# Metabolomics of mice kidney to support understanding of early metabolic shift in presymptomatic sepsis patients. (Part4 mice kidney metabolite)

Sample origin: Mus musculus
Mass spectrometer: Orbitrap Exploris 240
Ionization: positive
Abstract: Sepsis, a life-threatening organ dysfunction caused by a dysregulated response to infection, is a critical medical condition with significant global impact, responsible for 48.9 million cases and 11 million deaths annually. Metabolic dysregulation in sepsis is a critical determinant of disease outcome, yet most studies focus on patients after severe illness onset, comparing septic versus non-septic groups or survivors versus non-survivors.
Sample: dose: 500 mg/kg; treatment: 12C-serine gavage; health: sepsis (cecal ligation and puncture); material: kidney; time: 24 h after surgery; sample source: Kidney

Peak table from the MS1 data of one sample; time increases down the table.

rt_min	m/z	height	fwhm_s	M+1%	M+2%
5.94	568.831	2.1e5	5	-	-
5.94	439.224	2.1e5	3	57	-
5.94	264.188	1.9e5	3	-	-
5.95	344.211	1.4e6	3	34	-
5.95	253.152	1.3e6	3	-	-
5.95	278.117	4.9e5	3	-	-
5.95	386.213	3.9e5	3	-	-
5.95	394.744	3.8e5	3	-	-
5.95	268.184	3.7e5	3	-	-
5.95	552.969	3.5e5	3	95	-
5.95	428.287	3.4e5	3	-	-
5.95	393.225	3.4e5	3	-	-
5.95	184.097	3.1e5	3	-	-
5.95	388.219	2.8e5	3	-	-
5.95	376.187	2.2e5	3	-	-
5.95	300.099	2.1e5	3	-	-
5.95	445.268	2.0e5	3	-	-
5.96	310.174	8.0e5	3	-	-
5.96	199.144	7.0e5	3	-	-
5.96	313.122	5.7e5	3	16	-
5.96	248.095	4.5e5	3	-	-
5.96	755.077	3.6e5	3	112	-
5.96	373.281	2.8e5	5	-	-
5.96	657.320	2.3e5	3	-	-
5.96	526.863	2.2e5	8	44	-
5.97	361.198	1.4e6	3	18	-
5.97	293.190	6.4e5	3	-	-
5.97	426.235	4.1e5	3	-	-
5.97	425.251	3.2e5	3	-	-
5.97	406.243	2.9e5	3	-	-
5.97	580.693	2.7e5	3	98	-
5.97	585.373	2.0e5	3	-	-
5.97	853.404	1.9e5	3	41	-
5.98	246.145	7.6e5	3	-	-
5.98	283.126	4.9e5	3	-	-
5.98	601.335	4.6e5	3	25	-
5.98	473.572	4.3e5	3	95	-
5.98	460.277	4.0e5	3	-	-
5.98	831.421	3.5e5	4	40	-
5.98	268.127	3.5e5	3	-	-
5.98	709.856	2.8e5	3	75	-
5.98	290.171	2.0e5	5	-	-
5.98	185.128	2.0e5	3	-	-
5.99	210.074	6.9e5	5	-	-
5.99	658.341	5.8e5	2	101	-
5.99	542.293	5.5e5	3	-	-
5.99	332.218	5.2e5	3	-	-
5.99	542.042	5.0e5	3	-	-
5.99	335.188	4.8e5	3	-	-
5.99	541.792	4.6e5	3	-	-
5.99	722.053	4.4e5	3	125	-
5.99	142.086	3.0e5	4	-	-
5.99	643.360	3.0e5	3	75	-
5.99	333.143	2.1e5	3	-	-
5.99	444.293	2.1e5	5	-	-
6.01	405.271	1.2e6	2	-	-
6.01	462.238	1.1e6	3	24	-
6.01	188.092	1.1e6	4	-	-
6.01	255.132	9.9e5	3	-	-
6.01	256.175	7.4e5	3	-	-
6.01	133.086	6.4e5	3	-	-
6.01	170.081	4.1e5	4	-	-
6.01	576.020	4.0e5	3	92	-
6.01	215.139	3.5e5	3	-	-
6.01	651.348	2.8e5	2	-	-
6.01	120.065	2.8e5	3	-	-
6.01	507.269	2.2e5	3	42	-
6.01	271.171	2.0e5	3	-	-
6.02	267.134	1.4e6	3	-	-
6.02	538.811	1.3e6	3	56	-
6.02	274.213	1.3e6	3	-	-
6.02	317.179	7.5e5	3	58	-
6.02	364.755	6.9e5	3	40	-
6.02	251.106	6.7e5	3	-	-
6.02	359.229	4.7e5	3	-	-
6.02	229.118	3.5e5	3	-	-
6.02	201.123	2.8e5	3	-	-
6.02	381.211	2.0e5	4	-	-
6.03	219.134	1.2e6	3	-	-
6.03	302.208	8.8e5	3	13	-
6.03	304.187	6.8e5	4	-	-
6.03	575.819	6.5e5	3	61	-
6.03	526.362	4.0e5	3	-	-
6.03	351.243	3.8e5	3	60	-
6.03	401.287	3.4e5	5	-	-
6.03	269.111	3.3e5	3	-	-
6.03	575.297	3.2e5	2	-	-
6.03	171.113	3.2e5	3	-	-
6.03	486.255	3.0e5	3	31	-
6.03	324.190	2.9e5	3	-	-
6.03	241.116	2.9e5	3	-	-
6.03	384.214	2.8e5	3	-	-
6.03	213.160	2.4e5	8	-	-
6.03	375.767	2.3e5	3	-	-
6.03	625.859	2.2e5	3	-	-
6.03	757.385	2.1e5	3	-	-
6.03	626.109	1.9e5	3	-	-
6.04	373.245	1.4e6	3	18	-
6.04	296.158	9.2e5	3	-	-
6.04	581.869	7.6e5	3	63	-
